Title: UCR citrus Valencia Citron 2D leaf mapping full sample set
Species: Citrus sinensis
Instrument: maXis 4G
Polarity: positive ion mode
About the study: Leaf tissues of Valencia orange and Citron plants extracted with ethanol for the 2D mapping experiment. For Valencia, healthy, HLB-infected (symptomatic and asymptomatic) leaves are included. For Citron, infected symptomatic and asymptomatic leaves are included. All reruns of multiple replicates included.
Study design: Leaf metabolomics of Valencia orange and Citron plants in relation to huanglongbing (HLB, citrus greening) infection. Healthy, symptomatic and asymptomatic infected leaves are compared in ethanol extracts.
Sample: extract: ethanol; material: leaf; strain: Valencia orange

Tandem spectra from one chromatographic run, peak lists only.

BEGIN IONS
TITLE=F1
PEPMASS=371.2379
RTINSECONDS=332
117.090 123
236.172 92
342.652 97
349.030 101
361.041 53
369.214 57
371.241 999
END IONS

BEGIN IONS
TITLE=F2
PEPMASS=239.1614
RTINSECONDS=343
86.066 42
93.066 50
131.047 41
163.072 75
173.073 50
174.225 50
179.023 47
193.120 42
200.089 47
219.160 56
223.046 50
225.040 105
233.034 48
239.164 999
END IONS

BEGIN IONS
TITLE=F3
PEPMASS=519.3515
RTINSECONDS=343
174.993 16
177.090 12
177.140 16
209.088 17
239.168 17
306.151 16
319.141 32
409.677 19
464.027 22
494.275 18
505.504 13
507.521 20
517.334 189
519.352 999
END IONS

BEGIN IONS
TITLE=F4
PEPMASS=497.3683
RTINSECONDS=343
99.078 112
111.113 77
115.075 164
117.090 999
175.135 391
199.078 94
233.177 133
233.196 115
265.044 80
291.220 136
296.164 84
318.779 70
390.963 98
441.245 77
END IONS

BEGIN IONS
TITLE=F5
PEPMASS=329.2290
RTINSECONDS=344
109.026 73
109.101 70
221.974 94
231.173 98
277.099 63
285.099 66
318.038 119
327.205 52
329.227 999
END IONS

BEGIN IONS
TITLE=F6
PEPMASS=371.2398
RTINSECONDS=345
137.092 144
145.114 103
158.086 123
193.074 99
199.109 90
205.990 95
238.996 111
273.073 95
331.051 119
343.082 522
344.081 177
358.108 144
369.264 99
371.239 999
END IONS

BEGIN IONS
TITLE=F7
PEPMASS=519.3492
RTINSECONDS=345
175.138 16
325.136 13
345.101 12
345.227 16
365.280 18
382.169 17
450.064 19
461.194 14
467.237 13
476.181 13
477.912 15
498.490 25
517.332 141
519.351 999
END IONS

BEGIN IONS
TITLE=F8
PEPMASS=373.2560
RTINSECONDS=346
180.018 75
188.872 63
207.055 52
219.097 50
256.043 52
270.171 69
271.058 50
287.081 61
300.070 149
315.044 69
343.075 144
371.076 55
371.240 477
373.256 999
END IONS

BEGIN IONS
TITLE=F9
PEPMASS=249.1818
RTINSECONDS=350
131.082 96
151.116 72
210.980 59
228.038 134
249.185 999
END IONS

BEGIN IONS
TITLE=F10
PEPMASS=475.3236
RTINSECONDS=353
135.080 53
159.023 69
173.074 44
195.093 47
227.170 99
254.980 49
263.061 40
265.106 42
320.026 77
331.180 42
358.925 55
399.199 49
434.039 42
475.322 999
END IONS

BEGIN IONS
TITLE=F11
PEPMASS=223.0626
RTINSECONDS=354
112.107 475
151.110 799
163.078 475
174.088 624
180.969 500
182.964 599
191.000 549
194.920 524
201.913 999
205.167 500
207.011 450
209.010 874
210.984 524
223.061 549
END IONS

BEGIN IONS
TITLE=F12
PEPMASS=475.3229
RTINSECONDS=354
99.077 31
114.980 107
184.963 30
259.162 30
265.179 33
273.026 31
274.107 27
283.047 25
289.171 30
338.122 34
431.005 27
439.131 39
448.159 27
475.323 999
END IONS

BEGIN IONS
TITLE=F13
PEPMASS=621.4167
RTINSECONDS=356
175.129 40
227.127 36
239.158 40
323.151 129
324.161 41
357.937 41
380.001 53
478.207 53
505.330 43
529.396 51
583.091 38
618.400 50
619.386 63
621.424 999
END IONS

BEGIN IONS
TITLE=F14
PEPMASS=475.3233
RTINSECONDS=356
117.089 54
194.973 40
285.093 54
315.041 40
329.081 38
347.074 60
351.237 32
369.123 52
398.158 36
412.890 26
419.266 42
441.195 72
473.303 34
475.325 999
END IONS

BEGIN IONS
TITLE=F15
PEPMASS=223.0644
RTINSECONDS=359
154.077 548
170.024 580
177.130 580
197.044 774
197.073 677
200.982 451
202.115 774
207.017 806
207.043 999
209.013 902
210.014 870
END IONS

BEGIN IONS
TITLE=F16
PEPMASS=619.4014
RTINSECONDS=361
124.013 18
143.068 17
177.137 15
234.057 15
274.128 21
299.111 17
375.209 17
463.165 22
587.648 19
599.483 18
605.427 19
616.420 19
617.387 139
619.403 999
END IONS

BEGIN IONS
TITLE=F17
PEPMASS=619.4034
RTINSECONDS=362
117.088 16
335.006 14
380.061 12
389.132 14
434.998 12
478.020 13
479.174 15
489.258 12
530.058 16
539.982 16
599.086 14
617.387 122
617.462 18
619.403 999
END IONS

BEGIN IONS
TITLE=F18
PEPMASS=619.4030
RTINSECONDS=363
138.069 14
183.032 14
191.143 10
230.109 11
233.167 10
237.157 11
243.171 19
295.022 11
370.457 13
374.207 11
434.018 13
506.318 14
617.384 56
619.405 999
END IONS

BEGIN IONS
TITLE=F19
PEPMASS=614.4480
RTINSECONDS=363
115.076 394
116.077 162
117.091 999
118.091 148
175.132 317
295.108 155
304.024 155
392.258 155
422.256 155
503.325 176
505.303 155
517.376 169
543.280 218
612.497 197
END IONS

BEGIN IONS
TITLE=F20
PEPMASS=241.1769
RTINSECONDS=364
81.030 999
99.033 50
110.070 64
139.073 344
142.060 218
153.087 304
158.052 50
183.133 181
187.030 47
200.031 50
211.007 46
213.999 59
219.042 43
241.178 66
END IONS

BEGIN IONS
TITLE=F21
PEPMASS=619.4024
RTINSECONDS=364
99.081 14
201.078 18
233.176 10
266.944 10
329.188 8
333.257 8
350.273 9
381.190 9
444.497 8
445.279 9
477.994 8
617.051 9
617.386 33
619.405 999
END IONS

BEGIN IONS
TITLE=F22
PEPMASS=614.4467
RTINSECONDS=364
99.081 167
115.080 115
117.088 411
149.043 110
175.130 612
233.171 272
323.163 120
358.054 100
419.154 105
464.089 105
497.043 186
529.250 134
551.125 96
614.444 999
END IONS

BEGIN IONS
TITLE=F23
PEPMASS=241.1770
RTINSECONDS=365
81.030 999
82.034 131
116.024 87
139.052 87
139.072 262
142.060 387
148.965 58
153.087 154
177.977 62
183.137 194
193.035 47
197.029 53
216.132 78
241.178 158
END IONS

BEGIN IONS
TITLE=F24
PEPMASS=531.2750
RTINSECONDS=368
81.031 25
107.085 25
118.086 30
119.084 999
120.088 87
133.064 115
135.079 98
243.097 32
263.127 121
264.127 49
397.204 61
398.207 24
411.178 29
531.276 139
END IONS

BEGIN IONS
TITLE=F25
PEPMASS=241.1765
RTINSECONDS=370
81.029 999
110.064 143
135.082 205
139.070 426
142.062 135
153.088 600
169.051 155
178.056 201
183.110 166
183.135 228
214.066 170
218.947 139
225.042 174
241.175 178
END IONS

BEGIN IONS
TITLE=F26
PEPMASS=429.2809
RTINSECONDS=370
81.028 37
119.083 81
126.027 94
135.078 42
139.071 42
167.102 30
196.937 28
214.996 29
225.153 41
241.960 28
321.088 29
334.149 35
415.209 77
429.284 999
END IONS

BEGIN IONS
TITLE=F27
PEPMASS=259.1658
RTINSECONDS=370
152.115 71
187.142 74
203.070 89
205.204 85
215.047 123
220.098 97
241.128 41
259.165 999
END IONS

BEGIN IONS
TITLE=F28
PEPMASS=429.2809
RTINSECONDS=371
81.030 133
94.038 63
119.083 43
120.091 34
126.027 275
139.073 105
167.101 185
195.095 39
225.148 212
226.145 49
295.135 33
377.695 34
415.209 39
429.283 999
END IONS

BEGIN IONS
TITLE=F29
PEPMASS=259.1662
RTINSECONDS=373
84.954 78
95.047 64
109.065 103
109.096 120
125.097 74
135.067 78
153.089 106
154.092 64
169.110 99
169.130 85
170.129 67
219.035 142
220.066 110
259.169 999
END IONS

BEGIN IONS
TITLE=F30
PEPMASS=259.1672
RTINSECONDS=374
109.108 87
115.049 108
131.094 146
151.112 108
170.122 137
259.165 999
END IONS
